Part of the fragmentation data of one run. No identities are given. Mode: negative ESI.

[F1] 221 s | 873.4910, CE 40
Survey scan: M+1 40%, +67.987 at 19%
mz:253.2173 rel:100; mz:301.8058 rel:24; mz:327.2334 rel:67; mz:791.4932 rel:89

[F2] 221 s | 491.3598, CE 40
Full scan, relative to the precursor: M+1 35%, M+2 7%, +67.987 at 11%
mz:54.6643 rel:26; mz:61.4916 rel:27; mz:85.5947 rel:27; mz:90.1709 rel:27; mz:96.2140 rel:27; mz:127.6076 rel:34; mz:184.4141 rel:27; mz:301.7629 rel:45; mz:301.8045 rel:100

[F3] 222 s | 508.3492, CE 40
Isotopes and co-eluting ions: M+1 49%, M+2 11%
mz:55.7881 rel:13; mz:57.0733 rel:15; mz:61.9871 rel:100; mz:461.1098 rel:19

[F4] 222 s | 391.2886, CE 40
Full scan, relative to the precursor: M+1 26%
mz:59.0125 rel:100; mz:301.8044 rel:2

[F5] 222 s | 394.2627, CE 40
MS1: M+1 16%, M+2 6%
mz:61.9870 rel:100; mz:114.1538 rel:9; mz:139.0934 rel:7; mz:165.0521 rel:7; mz:209.0881 rel:9; mz:301.7980 rel:41

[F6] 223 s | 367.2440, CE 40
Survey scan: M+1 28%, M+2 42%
mz:54.0937 rel:82; mz:66.5313 rel:85; mz:306.8695 rel:100

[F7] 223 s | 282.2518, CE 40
mz:146.9211 rel:2; mz:160.0975 rel:3; mz:282.2517 rel:100

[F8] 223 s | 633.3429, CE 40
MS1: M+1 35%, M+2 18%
mz:61.9870 rel:100; mz:64.7925 rel:5; mz:69.1970 rel:5; mz:78.7046 rel:5; mz:99.6745 rel:5; mz:190.3204 rel:6; mz:301.7806 rel:8

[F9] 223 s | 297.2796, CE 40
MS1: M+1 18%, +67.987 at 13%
mz:90.8586 rel:8; mz:183.0108 rel:38; mz:297.2808 rel:100

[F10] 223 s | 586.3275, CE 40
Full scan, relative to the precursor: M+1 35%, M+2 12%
mz:61.9871 rel:100; mz:67.0122 rel:12; mz:301.7612 rel:16; mz:301.8032 rel:77

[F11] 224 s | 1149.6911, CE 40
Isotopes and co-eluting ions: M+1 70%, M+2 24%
mz:87.0079 rel:33; mz:216.1410 rel:11; mz:265.2159 rel:8; mz:290.0878 rel:65; mz:301.0876 rel:8; mz:301.7868 rel:24; mz:517.3830 rel:10; mz:788.8726 rel:9; mz:1149.6938 rel:100

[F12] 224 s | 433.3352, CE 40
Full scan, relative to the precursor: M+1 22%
mz:57.0671 rel:22; mz:59.0126 rel:100; mz:161.8180 rel:19; mz:301.8019 rel:22; mz:350.8943 rel:20

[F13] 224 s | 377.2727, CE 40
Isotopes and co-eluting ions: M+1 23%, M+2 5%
mz:52.4259 rel:42; mz:57.5062 rel:41; mz:126.7308 rel:58; mz:181.7435 rel:53; mz:260.3835 rel:44; mz:301.8022 rel:100

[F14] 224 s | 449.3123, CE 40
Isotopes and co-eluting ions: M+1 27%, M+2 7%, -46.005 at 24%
mz:67.0258 rel:60; mz:104.9374 rel:56; mz:245.0820 rel:53; mz:301.7924 rel:100; mz:317.1847 rel:63; mz:347.7237 rel:65; mz:411.3591 rel:87

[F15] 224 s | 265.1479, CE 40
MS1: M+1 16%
mz:96.9589 rel:100; mz:104.9247 rel:3; mz:265.1479 rel:87

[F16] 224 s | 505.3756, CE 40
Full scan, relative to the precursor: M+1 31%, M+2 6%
mz:50.0691 rel:3; mz:59.0125 rel:100; mz:92.8882 rel:3; mz:95.8643 rel:3; mz:106.1360 rel:3; mz:144.0437 rel:4; mz:152.8154 rel:4; mz:301.7862 rel:7; mz:355.9052 rel:4; mz:445.3548 rel:5

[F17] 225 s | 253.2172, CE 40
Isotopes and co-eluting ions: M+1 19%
mz:217.9651 rel:2; mz:253.2169 rel:100

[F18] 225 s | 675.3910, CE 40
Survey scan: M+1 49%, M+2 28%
mz:61.9871 rel:100; mz:79.7659 rel:5; mz:301.7953 rel:6; mz:546.8852 rel:5

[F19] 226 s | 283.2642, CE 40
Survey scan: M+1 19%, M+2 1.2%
mz:283.2641 rel:100

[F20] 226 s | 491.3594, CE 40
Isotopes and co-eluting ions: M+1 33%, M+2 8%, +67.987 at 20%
mz:56.2520 rel:51; mz:112.3386 rel:59; mz:270.0646 rel:62; mz:301.8063 rel:100; mz:371.8026 rel:61

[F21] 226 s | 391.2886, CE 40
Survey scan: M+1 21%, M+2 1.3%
mz:59.0126 rel:100

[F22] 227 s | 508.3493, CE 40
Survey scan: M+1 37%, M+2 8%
mz:59.0126 rel:16; mz:61.9870 rel:100; mz:78.9577 rel:12; mz:301.7911 rel:20; mz:391.7025 rel:15

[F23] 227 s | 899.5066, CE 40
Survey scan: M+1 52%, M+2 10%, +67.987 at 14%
mz:78.9580 rel:29; mz:152.9950 rel:18; mz:171.0052 rel:13; mz:279.2327 rel:100; mz:283.2419 rel:14; mz:301.7955 rel:12; mz:327.2336 rel:27; mz:397.9132 rel:13; mz:414.7340 rel:12; mz:817.5073 rel:59

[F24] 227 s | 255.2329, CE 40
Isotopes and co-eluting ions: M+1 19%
mz:255.2327 rel:100

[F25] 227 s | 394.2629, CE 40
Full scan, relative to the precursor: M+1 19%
mz:53.8897 rel:12; mz:61.9871 rel:100; mz:126.1780 rel:16; mz:301.8024 rel:34

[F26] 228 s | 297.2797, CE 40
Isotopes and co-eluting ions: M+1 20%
mz:77.0735 rel:2; mz:89.9884 rel:2; mz:129.0117 rel:2; mz:141.8781 rel:2; mz:183.0110 rel:12; mz:279.2328 rel:3; mz:297.2789 rel:100

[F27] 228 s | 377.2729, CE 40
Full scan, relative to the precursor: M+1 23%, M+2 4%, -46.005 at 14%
mz:54.0553 rel:48; mz:177.9926 rel:44; mz:301.7859 rel:100; mz:324.0870 rel:52

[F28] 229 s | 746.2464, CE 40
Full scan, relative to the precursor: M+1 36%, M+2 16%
mz:61.9872 rel:9; mz:103.9251 rel:4; mz:114.1391 rel:4; mz:136.1296 rel:4; mz:209.2418 rel:4; mz:301.8000 rel:8; mz:311.2958 rel:100; mz:600.9344 rel:5; mz:636.2767 rel:91

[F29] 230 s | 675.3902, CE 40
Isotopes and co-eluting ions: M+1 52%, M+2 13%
mz:61.9871 rel:100; mz:83.0834 rel:6; mz:116.0655 rel:6; mz:293.1681 rel:5; mz:301.7947 rel:8; mz:440.6852 rel:5

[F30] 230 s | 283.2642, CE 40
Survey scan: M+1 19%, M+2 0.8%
mz:283.2642 rel:100; mz:283.3376 rel:1

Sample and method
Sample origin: Homo sapiens; Rickettsia parkeri
MS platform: Thermo Q Exactive HF hybrid Orbitrap
Material: A549 cells
Strain: A549
Time: 4 days
Treatment: Rickettsia parkeri infection
Dataset: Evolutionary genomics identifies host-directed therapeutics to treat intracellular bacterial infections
